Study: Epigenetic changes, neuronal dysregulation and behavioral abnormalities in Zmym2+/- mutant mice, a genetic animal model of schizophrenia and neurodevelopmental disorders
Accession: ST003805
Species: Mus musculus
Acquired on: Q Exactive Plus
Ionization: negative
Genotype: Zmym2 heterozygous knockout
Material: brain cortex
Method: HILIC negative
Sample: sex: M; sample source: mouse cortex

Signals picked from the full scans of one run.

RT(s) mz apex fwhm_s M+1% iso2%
130 81.046 1.2e5 6 - -
130 136.937 1.4e5 3 - -
130 73.030 3.7e5 3 - -
130 131.035 3.5e5 3 10 -
130 346.064 1.6e5 11 16 -
131 144.067 1.7e5 11 - -
131 179.056 3.8e5 17 - -
131 100.934 2.7e5 4 - -
131 143.035 2.4e5 24 - -
131 182.012 1.1e5 5 - -
131 141.017 1.4e6 40 - -
131 113.024 8.6e5 10 - -
131 114.031 3.2e5 2 - -
131 97.004 2.8e5 2 - -
131 134.000 2.7e5 46 - -
131 110.036 2.3e5 11 - -
131 115.921 1.3e5 23 - -
132 109.041 7.9e5 10 - -
132 131.035 3.7e5 1 - -
132 243.082 3.6e5 9 - -
132 155.010 1.2e6 14 - -
132 97.988 1.1e6 2 - -
132 182.029 1.2e5 26 - -
133 215.033 2.6e5 15 - -
133 161.046 1.4e5 26 - -
133 157.037 1.3e6 7 5 -
133 131.035 3.8e5 7 - -
133 126.003 1.3e5 19 - -
133 134.041 1.2e5 5 - -
133 242.015 1.2e5 5 - -
133 239.078 6.8e5 12 - -
133 275.054 6.8e5 12 - -
133 114.031 4.6e5 2 - -
133 97.004 3.6e5 5 - -
133 95.997 3.6e5 3 - -
133 134.000 2.9e5 2 7 -
133 152.047 2.5e5 8 - -
133 302.073 1.1e6 12 - -
133 73.030 3.7e5 4 - -
134 123.056 2.4e5 9 - -
